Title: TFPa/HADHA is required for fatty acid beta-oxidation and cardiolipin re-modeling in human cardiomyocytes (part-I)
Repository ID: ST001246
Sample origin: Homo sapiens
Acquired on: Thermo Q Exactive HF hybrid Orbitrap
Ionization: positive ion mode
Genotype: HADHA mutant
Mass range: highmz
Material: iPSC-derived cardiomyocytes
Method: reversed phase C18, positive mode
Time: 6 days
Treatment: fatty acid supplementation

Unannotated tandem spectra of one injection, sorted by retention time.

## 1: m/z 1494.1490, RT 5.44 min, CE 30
86.0964: 10
125.0000: 5
184.0734: 100
198.0889: 2
734.5692: 9
760.5863: 10
1494.1423: 7

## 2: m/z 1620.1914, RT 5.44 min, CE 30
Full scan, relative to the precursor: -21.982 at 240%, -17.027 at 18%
86.0965: 13
124.9998: 7
184.0734: 100
810.5997: 22
1620.1947: 6

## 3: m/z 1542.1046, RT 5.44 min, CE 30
81.0700: 14
86.0965: 15
95.0855: 12
146.9818: 27
184.0734: 28
599.5010: 20
605.5498: 100
606.5536: 88
723.4926: 14
782.5674: 60

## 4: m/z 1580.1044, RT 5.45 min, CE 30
71.0855: 4
81.0700: 6
83.0854: 5
86.0964: 8
95.0855: 8
97.1012: 5
109.1013: 5
184.0733: 67
185.0771: 3
605.5499: 100

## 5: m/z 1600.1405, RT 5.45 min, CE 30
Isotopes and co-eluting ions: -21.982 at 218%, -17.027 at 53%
86.0964: 11
124.9998: 5
146.9817: 2
184.0734: 100
185.0769: 11
186.0780: 4
304.2182: 2
788.6025: 3
810.6006: 12
812.6073: 3

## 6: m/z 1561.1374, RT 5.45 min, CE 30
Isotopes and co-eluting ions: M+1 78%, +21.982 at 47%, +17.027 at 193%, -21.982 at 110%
86.0964: 12
124.9996: 4
146.9818: 4
184.0734: 100
185.0761: 5
304.1943: 3
809.5801: 6
810.5979: 22
811.6054: 7

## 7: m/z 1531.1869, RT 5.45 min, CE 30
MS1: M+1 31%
86.0965: 10
124.9996: 4
184.0734: 100
185.0772: 8
304.2248: 4
760.5787: 5
761.5835: 5
770.5992: 5
771.6000: 6
1531.1797: 6

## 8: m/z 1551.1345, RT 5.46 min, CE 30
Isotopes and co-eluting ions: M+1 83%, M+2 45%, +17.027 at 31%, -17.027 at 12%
86.0965: 10
125.0002: 4
184.0734: 100
185.0769: 13
186.0777: 4
760.5858: 10
761.5887: 10

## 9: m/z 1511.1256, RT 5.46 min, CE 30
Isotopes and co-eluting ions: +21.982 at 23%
86.0964: 7
124.9997: 4
184.0734: 100
185.0769: 4
760.5851: 17
761.5939: 5

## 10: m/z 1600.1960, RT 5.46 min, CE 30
86.0965: 12
124.9999: 7
184.0733: 100
185.0769: 14
186.0774: 7
787.6103: 3
788.6028: 3
810.5991: 10
812.6180: 3
1600.2104: 5

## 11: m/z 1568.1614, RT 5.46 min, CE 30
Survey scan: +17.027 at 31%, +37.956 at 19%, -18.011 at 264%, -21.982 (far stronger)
86.0965: 65
146.9818: 95
184.0737: 100
599.5101: 28
625.5146: 38
723.4907: 27
749.5055: 23
782.5681: 86
808.5825: 88
1568.1584: 32

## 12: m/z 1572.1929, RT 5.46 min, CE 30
86.0964: 11
124.9998: 5
184.0733: 100
786.6002: 25
1572.1917: 7

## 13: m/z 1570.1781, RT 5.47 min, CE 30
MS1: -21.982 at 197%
86.0965: 11
124.9999: 6
184.0734: 100
760.5846: 14
810.5997: 15
1570.1780: 10

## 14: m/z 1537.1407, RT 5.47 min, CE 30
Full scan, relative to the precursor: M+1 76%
86.0964: 9
125.0000: 5
184.0733: 100
185.0771: 4
786.5996: 13
787.6036: 6

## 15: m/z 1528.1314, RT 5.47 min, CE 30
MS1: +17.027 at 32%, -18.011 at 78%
86.0963: 7
124.9998: 3
184.0733: 100
185.0775: 6
760.5833: 3
761.5901: 4
786.6014: 11
787.6039: 10

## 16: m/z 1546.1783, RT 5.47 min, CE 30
86.0965: 10
124.9999: 6
184.0734: 100
760.5855: 7
786.6002: 8
1546.1830: 6

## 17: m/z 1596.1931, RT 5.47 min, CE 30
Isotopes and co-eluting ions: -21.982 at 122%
86.0964: 12
124.9998: 7
184.0733: 100
185.0767: 6
786.6000: 4
787.6037: 4
810.5999: 4
811.6034: 5

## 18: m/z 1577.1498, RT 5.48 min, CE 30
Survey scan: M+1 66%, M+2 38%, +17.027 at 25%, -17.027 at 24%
86.0964: 10
124.9998: 5
184.0733: 100
185.0769: 10
186.0777: 4
786.6000: 10
787.6033: 11

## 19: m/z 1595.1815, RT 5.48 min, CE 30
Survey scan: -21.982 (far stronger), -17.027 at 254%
86.0964: 48
146.9818: 100
184.0734: 54
625.5148: 46
626.5199: 37
749.5082: 27
750.5089: 21
808.5822: 94
809.5854: 87
1595.1812: 26

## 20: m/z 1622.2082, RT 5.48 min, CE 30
86.0964: 13
124.9999: 6
184.0734: 100
786.6006: 10
811.6033: 2
836.6159: 10
1622.2034: 5

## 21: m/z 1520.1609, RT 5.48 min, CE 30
86.0964: 9
124.9999: 5
184.0734: 100
734.5649: 2
760.5845: 13
786.5990: 3
1520.1641: 7

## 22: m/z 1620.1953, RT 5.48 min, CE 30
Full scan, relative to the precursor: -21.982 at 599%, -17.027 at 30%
86.0965: 14
125.0000: 7
146.9819: 4
184.0734: 100
304.2275: 2
625.5139: 2
808.5844: 4
810.5999: 18
1620.2100: 5

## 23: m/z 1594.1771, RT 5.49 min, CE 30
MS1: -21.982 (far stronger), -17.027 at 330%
86.0966: 35
95.0859: 7
146.9818: 77
184.0735: 23
304.2093: 9
603.5323: 16
625.5162: 45
749.5049: 25
808.5818: 100
1594.1700: 18

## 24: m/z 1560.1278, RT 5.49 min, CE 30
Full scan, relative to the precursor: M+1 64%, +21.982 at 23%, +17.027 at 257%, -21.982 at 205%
86.0964: 16
146.9814: 15
184.0734: 100
304.2216: 9
627.5375: 14
628.5364: 19
629.5377: 11
808.5901: 13
809.5795: 17
810.5985: 17

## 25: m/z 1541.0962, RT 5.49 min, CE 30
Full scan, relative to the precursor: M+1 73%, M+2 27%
79.0542: 14
83.0851: 13
93.0697: 14
95.0853: 14
184.0737: 74
304.2124: 45
359.2588: 76
360.2610: 16
392.2907: 31
605.5516: 100

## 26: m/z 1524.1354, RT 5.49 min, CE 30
86.0965: 8
124.9999: 4
184.0734: 100
185.0767: 4
304.1955: 5
786.5998: 19

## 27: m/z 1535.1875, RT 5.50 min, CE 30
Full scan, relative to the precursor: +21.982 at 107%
86.0964: 12
124.9999: 6
184.0733: 100
185.0765: 6
304.2222: 3
748.5821: 5
749.5854: 4
786.5949: 4
787.5951: 3
1535.1835: 6

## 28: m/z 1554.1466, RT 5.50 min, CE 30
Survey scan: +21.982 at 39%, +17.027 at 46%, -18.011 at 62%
86.0965: 9
124.9998: 5
184.0733: 100
786.6006: 19

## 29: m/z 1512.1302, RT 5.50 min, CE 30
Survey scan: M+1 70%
86.0965: 7
124.9992: 4
184.0733: 100
185.0763: 5
304.2025: 4
760.5799: 2
761.5818: 6
786.5956: 10

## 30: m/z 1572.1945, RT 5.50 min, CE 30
86.0964: 10
124.9998: 5
184.0733: 100
185.0767: 6
786.6003: 10
787.6037: 10

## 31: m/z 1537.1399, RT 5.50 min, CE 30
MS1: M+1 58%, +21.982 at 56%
86.0965: 9
124.9999: 4
184.0734: 100
185.0767: 6
339.2889: 3
627.5357: 8
628.5369: 8
786.5990: 10
787.6030: 8

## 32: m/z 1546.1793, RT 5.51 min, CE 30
86.0964: 9
124.9999: 5
184.0733: 100
760.5846: 12
786.6004: 12
1546.1775: 9

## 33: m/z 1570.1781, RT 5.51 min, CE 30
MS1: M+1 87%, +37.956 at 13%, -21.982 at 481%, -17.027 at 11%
86.0965: 13
124.9998: 6
146.9817: 4
184.0734: 100
760.5854: 8
810.6009: 9
1570.1697: 6

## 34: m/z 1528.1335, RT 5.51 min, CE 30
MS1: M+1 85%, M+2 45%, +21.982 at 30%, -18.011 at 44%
86.0965: 8
124.9999: 5
184.0734: 100
304.2105: 2
760.5848: 21
768.5913: 4

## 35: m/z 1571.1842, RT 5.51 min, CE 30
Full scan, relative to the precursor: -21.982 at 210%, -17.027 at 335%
86.0965: 13
104.1073: 3
124.9998: 5
184.0734: 100
185.0768: 7
760.5891: 7
761.5889: 6
810.5999: 8
811.6042: 6
1571.1803: 10

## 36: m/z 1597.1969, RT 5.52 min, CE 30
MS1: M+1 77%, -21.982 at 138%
86.0965: 12
124.9999: 6
184.0734: 100
185.0771: 6
786.5991: 5
787.6057: 5
810.5991: 5
811.6034: 5
1597.2007: 6

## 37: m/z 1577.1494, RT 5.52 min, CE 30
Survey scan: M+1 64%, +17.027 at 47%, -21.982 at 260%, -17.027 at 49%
86.0964: 16
146.9819: 21
184.0733: 100
185.0769: 12
625.5181: 7
749.5056: 6
786.6033: 10
787.6063: 12
808.5832: 19
809.5867: 19

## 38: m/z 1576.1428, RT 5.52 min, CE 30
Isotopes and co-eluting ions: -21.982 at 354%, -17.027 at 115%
86.0965: 14
146.9817: 10
184.0733: 100
185.0768: 13
186.0777: 6
625.5192: 7
749.5078: 5
786.5998: 9
788.6012: 6
808.5834: 17

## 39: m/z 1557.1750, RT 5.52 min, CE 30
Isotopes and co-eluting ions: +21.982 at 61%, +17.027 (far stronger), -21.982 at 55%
86.0964: 11
124.9999: 6
184.0733: 100
185.0766: 14
186.0774: 4
771.6197: 3
786.5992: 2
787.6055: 5
788.6072: 5
1557.1897: 4

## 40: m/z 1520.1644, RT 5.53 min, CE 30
86.0964: 10
124.9998: 6
184.0733: 100
760.5845: 16
1520.1670: 6

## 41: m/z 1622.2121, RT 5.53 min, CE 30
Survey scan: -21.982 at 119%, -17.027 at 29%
86.0964: 13
124.9997: 6
184.0734: 100
304.2147: 5
786.6024: 10
836.6201: 8
1622.1908: 6

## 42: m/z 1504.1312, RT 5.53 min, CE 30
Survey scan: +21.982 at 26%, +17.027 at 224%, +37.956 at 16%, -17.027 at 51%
86.0965: 9
125.0002: 4
184.0734: 100
304.2231: 2
786.6006: 18

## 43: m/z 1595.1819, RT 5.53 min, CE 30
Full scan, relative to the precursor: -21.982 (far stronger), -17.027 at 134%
86.0963: 52
146.9818: 100
184.0735: 46
625.5170: 44
626.5186: 32
749.5081: 20
750.5077: 18
808.5839: 75
809.5863: 63
1595.1954: 20

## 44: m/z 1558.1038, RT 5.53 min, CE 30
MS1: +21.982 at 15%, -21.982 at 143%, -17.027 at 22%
86.0964: 19
146.9814: 25
184.0736: 100
185.0771: 20
339.2903: 29
625.5173: 13
627.5343: 68
628.5366: 66
808.5854: 23
809.5867: 15

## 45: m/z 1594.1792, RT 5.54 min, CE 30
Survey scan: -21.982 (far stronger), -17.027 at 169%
71.0730: 7
86.0965: 34
146.9819: 60
184.0734: 20
304.2165: 10
603.5357: 16
625.5151: 51
749.5086: 32
808.5824: 100
1594.1681: 14

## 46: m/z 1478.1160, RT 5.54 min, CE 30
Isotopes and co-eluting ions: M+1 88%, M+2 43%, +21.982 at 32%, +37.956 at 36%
86.0963: 5
125.0001: 4
184.0734: 100
304.1950: 4
711.9133: 2
760.5868: 28

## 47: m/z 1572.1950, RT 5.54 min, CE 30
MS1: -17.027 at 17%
86.0965: 10
124.9999: 5
184.0733: 100
786.6005: 20
1572.1929: 6

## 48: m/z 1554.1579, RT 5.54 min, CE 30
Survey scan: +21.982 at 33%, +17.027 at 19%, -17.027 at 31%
86.0965: 10
124.9999: 5
184.0734: 100
768.5906: 5
786.6006: 13
1554.1803: 3

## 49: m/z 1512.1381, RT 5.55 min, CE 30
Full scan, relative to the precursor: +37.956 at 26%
86.0964: 7
124.9994: 4
184.0734: 100
185.0773: 6
304.1927: 2
654.5472: 3
786.6038: 12
787.6055: 10

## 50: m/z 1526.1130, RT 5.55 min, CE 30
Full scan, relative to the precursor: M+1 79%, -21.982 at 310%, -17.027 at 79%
71.0731: 3
86.0964: 21
89.8388: 2
146.9818: 58
184.0732: 26
304.2224: 5
603.5353: 14
625.5189: 42
749.5023: 28
808.5814: 100

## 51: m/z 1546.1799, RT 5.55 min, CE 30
86.0965: 9
124.9999: 5
184.0733: 100
760.5848: 15
786.6003: 15
1546.1775: 11

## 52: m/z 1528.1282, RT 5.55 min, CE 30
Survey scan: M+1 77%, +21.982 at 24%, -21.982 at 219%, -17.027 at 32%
86.0965: 14
124.9997: 5
146.9816: 13
184.0734: 100
625.5112: 4
626.5150: 4
760.5833: 11
808.5856: 7
809.5881: 11
810.5880: 7

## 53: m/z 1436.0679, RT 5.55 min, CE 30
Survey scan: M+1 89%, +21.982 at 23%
71.0857: 3
81.0700: 4
83.0856: 4
95.0855: 7
109.1011: 4
184.0738: 3
239.2358: 3
304.2174: 4
577.5186: 100
718.5407: 3

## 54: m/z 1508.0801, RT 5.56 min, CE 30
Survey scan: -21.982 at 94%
81.0700: 5
83.0856: 5
95.0855: 6
184.0733: 29
185.0768: 6
577.5188: 100
605.5504: 7
649.5160: 5
740.5137: 5
790.5365: 10

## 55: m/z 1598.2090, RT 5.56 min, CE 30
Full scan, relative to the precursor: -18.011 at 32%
86.0965: 12
124.9999: 7
184.0733: 100
786.5999: 7
812.6166: 8
1598.2112: 5

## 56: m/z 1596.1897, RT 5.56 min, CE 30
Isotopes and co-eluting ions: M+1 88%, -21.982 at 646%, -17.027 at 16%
86.0964: 13
125.0000: 4
146.9822: 7
184.0734: 100
304.2161: 3
786.5973: 9
808.5883: 5
809.5863: 8
810.5964: 14
1596.1917: 7

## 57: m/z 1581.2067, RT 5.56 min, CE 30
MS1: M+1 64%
86.0965: 11
124.9996: 5
184.0733: 100
185.0771: 6
304.2169: 2
786.6029: 4
787.6061: 5
794.6035: 4
795.6080: 4
1581.2113: 4

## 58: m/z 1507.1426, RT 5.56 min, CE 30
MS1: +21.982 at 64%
86.0964: 8
124.9994: 7
184.0734: 100
185.0765: 16
186.0779: 6
304.2079: 7
787.5953: 8
788.6027: 11
789.6058: 3

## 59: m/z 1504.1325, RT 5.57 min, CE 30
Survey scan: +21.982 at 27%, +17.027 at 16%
86.0965: 9
125.0000: 4
184.0734: 100
718.5714: 3
786.6010: 23

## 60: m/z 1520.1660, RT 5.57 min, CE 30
86.0966: 10
124.9996: 5
184.0735: 100
304.2010: 4
734.5686: 4
760.5876: 17
786.6000: 3

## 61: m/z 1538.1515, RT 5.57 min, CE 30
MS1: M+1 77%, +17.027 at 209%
86.0964: 10
124.9993: 5
184.0735: 100
185.0767: 2
304.1936: 4
628.5349: 7
786.6044: 11

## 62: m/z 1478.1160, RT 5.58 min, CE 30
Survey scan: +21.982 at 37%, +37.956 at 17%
86.0964: 9
124.9998: 5
184.0734: 100
304.2220: 4
718.5728: 3
760.5853: 16

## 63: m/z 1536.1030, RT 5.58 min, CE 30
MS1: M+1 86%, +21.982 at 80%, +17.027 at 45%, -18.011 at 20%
71.0856: 6
81.0699: 9
91.0544: 6
95.0859: 7
184.0734: 40
304.2084: 7
341.3053: 27
578.5223: 5
627.5346: 100
768.5580: 7

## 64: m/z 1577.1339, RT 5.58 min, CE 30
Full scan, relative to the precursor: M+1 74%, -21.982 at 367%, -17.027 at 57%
86.0965: 37
146.9818: 67
184.0734: 100
304.1997: 18
625.5198: 29
626.5234: 25
749.5168: 26
750.5148: 16
808.5823: 67
809.5859: 53

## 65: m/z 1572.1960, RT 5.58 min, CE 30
86.0965: 10
124.9999: 5
184.0734: 100
185.0767: 6
786.6015: 8
787.6052: 9

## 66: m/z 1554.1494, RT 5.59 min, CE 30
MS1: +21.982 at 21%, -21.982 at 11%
86.0965: 9
124.9998: 6
184.0734: 100
786.5997: 16

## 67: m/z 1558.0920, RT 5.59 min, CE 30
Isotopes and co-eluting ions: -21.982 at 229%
81.0700: 13
95.0855: 14
120.9662: 33
164.0087: 32
184.0735: 90
341.3050: 39
627.5351: 100
649.5160: 70
747.4944: 18
790.5358: 87

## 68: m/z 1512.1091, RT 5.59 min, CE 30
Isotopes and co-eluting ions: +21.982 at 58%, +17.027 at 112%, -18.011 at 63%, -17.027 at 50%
81.0699: 9
86.0964: 9
91.0542: 7
95.0855: 13
184.0734: 100
341.3042: 16
603.5344: 67
627.5342: 59
786.5958: 7
794.5967: 7

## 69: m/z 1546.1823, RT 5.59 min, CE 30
86.0964: 10
124.9999: 6
184.0734: 100
304.2092: 2
760.5850: 11
786.6001: 10
1546.1829: 7

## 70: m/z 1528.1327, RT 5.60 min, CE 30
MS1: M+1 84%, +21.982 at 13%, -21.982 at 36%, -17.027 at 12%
86.0965: 7
125.0002: 4
184.0734: 100
760.5860: 22

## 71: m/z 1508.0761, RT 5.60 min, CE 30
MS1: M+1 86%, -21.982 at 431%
95.0855: 30
120.9663: 47
164.0082: 70
184.0734: 69
341.3042: 26
577.5193: 87
628.5391: 26
649.5164: 61
740.5310: 73
790.5355: 100

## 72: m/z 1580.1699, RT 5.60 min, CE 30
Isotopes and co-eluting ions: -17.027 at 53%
86.0965: 7
124.9995: 4
184.0734: 100
304.2094: 4
786.6004: 4
790.5300: 2
794.6044: 4
812.4886: 5
812.6118: 20

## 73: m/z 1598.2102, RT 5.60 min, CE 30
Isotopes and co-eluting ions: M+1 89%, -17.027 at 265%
86.0964: 12
125.0001: 5
184.0734: 100
304.2264: 5
786.5961: 10
812.6114: 11

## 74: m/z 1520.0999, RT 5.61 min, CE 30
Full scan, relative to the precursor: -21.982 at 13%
81.0699: 12
95.0858: 13
109.1011: 8
184.0734: 45
304.2043: 9
341.3051: 24
363.2893: 52
390.2771: 26
611.5402: 9
627.5349: 100

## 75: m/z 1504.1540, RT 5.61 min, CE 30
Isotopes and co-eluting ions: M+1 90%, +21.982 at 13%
86.0966: 9
125.0004: 3
184.0735: 100
718.5740: 6
760.5865: 5
786.6015: 11
1504.1650: 6

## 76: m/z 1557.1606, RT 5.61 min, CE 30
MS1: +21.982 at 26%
86.0965: 11
125.0001: 5
184.0735: 100
185.0768: 13
186.0770: 3
304.2131: 5
787.6030: 6
788.5992: 5

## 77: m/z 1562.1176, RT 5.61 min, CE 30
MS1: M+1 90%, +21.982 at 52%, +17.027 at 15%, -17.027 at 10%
71.0857: 8
79.0543: 10
81.0701: 15
91.0543: 13
95.0856: 18
184.0734: 100
341.3049: 23
627.5342: 60
653.5504: 94
794.6028: 16

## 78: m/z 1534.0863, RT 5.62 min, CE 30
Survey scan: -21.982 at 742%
120.9661: 64
164.0084: 71
184.0733: 52
603.5346: 78
625.5154: 31
627.5323: 15
649.5159: 74
747.4861: 23
766.5374: 68
790.5355: 100

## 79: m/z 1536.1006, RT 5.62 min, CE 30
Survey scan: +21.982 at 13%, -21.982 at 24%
71.0856: 4
81.0700: 5
91.0543: 6
93.0700: 4
95.0856: 7
119.0856: 4
203.1797: 5
341.3051: 30
627.5346: 100
768.5548: 4

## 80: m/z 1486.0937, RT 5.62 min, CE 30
81.0700: 4
86.0964: 8
95.0858: 4
109.1010: 3
124.9999: 4
184.0733: 100
341.3049: 8
577.5187: 27
627.5345: 25
718.5733: 17

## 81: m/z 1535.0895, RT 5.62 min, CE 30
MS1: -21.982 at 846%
120.9663: 79
164.0082: 96
184.0738: 48
603.5341: 61
604.5392: 56
649.5173: 49
766.5356: 74
767.5362: 65
790.5388: 97
791.5379: 100

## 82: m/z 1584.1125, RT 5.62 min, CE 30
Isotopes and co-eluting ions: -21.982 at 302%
91.0539: 15
120.9661: 20
164.0080: 18
184.0734: 73
304.2025: 18
341.3043: 31
627.5359: 100
653.5447: 18
790.5349: 23
816.5554: 28

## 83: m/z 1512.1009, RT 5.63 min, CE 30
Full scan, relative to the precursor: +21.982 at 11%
81.0699: 11
83.0856: 7
95.0856: 14
97.1013: 6
109.1013: 7
184.0734: 21
265.2523: 6
341.3049: 24
603.5344: 100
627.5345: 88

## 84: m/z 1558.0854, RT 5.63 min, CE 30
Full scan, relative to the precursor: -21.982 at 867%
95.0853: 5
120.9661: 30
164.0082: 34
184.0732: 33
185.0759: 4
341.3047: 21
627.5345: 49
649.5155: 67
747.4929: 18
790.5344: 100

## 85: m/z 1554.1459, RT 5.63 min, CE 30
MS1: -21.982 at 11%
86.0965: 8
124.9999: 4
184.0734: 100
786.6006: 25

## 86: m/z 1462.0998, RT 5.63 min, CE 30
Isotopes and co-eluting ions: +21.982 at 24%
86.0963: 8
124.9995: 3
184.0733: 100
304.2234: 5
577.5185: 14
603.5339: 17
718.5743: 13

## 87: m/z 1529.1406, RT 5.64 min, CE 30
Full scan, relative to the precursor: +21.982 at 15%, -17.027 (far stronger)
86.0965: 9
124.9999: 4
184.0734: 100
185.0776: 3
744.5886: 3
760.5858: 3
761.5868: 3
762.5893: 2
786.6017: 13

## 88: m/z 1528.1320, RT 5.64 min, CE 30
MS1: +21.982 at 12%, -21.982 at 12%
86.0964: 10
124.9998: 4
184.0734: 100
304.1987: 4
760.5845: 22

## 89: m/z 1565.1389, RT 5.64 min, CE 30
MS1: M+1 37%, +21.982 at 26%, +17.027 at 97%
86.0964: 10
184.0735: 100
304.2205: 14
628.5388: 16
629.5396: 12
653.5487: 11
654.5570: 19
655.5571: 19
796.6063: 12
797.6103: 11

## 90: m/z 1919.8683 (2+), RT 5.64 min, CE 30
164.0083: 51
184.0733: 60
341.3051: 34
603.5342: 39
627.5342: 100
628.5403: 36
649.5191: 45
766.5398: 37
790.5348: 97
791.5392: 41

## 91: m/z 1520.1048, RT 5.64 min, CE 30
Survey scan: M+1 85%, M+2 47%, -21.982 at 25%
81.0699: 23
95.0854: 29
184.0732: 66
304.2010: 25
341.3040: 39
363.2896: 53
364.2919: 21
390.2756: 29
627.5342: 100
628.5383: 85

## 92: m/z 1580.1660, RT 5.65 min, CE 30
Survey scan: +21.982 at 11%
86.0963: 7
125.0007: 4
184.0734: 100
207.9978: 2
304.2118: 7
786.6019: 7
790.5378: 3
812.5015: 18
812.6215: 16

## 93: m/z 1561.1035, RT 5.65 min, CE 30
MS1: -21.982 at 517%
120.9660: 51
164.0084: 42
184.0733: 100
304.2166: 34
603.5342: 60
604.5396: 47
650.5236: 22
791.5332: 32
792.5436: 33
816.5460: 13

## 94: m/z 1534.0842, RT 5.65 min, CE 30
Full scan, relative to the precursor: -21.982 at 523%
120.9661: 39
164.0083: 54
184.0732: 50
603.5342: 64
625.5182: 18
649.5168: 45
707.4962: 12
747.4941: 16
766.5439: 84
790.5345: 100

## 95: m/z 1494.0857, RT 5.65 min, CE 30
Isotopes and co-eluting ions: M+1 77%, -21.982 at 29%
184.0734: 100
304.2071: 42
341.3055: 10
363.2895: 27
364.2619: 9
603.5296: 10
627.5328: 88
711.9911: 9
856.3447: 8
879.8324: 8

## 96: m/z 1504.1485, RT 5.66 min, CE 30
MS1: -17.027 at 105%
86.0964: 9
125.0000: 6
184.0734: 100
304.1920: 3
744.5904: 6
760.5844: 15
1504.1422: 4

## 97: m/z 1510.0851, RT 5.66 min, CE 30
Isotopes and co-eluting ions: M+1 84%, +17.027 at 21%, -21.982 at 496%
86.0963: 17
120.9662: 26
146.9816: 22
164.0088: 32
184.0727: 19
603.5336: 16
625.5189: 24
707.4957: 18
742.5671: 25
766.5481: 100

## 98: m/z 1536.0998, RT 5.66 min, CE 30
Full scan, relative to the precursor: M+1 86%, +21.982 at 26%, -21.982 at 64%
71.0855: 4
81.0701: 5
95.0854: 7
119.0857: 4
164.0085: 6
184.0736: 8
341.3049: 30
627.5342: 100
768.5538: 6
791.5289: 4

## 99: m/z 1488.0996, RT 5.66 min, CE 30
81.0699: 2
86.0964: 9
95.0855: 2
124.9997: 4
184.0733: 100
265.2532: 2
603.5342: 28
720.5959: 3
744.5895: 13

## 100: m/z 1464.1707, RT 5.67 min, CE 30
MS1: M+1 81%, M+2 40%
86.0965: 9
124.9999: 5
184.0733: 100
720.5900: 14
744.5894: 5
1464.1733: 4
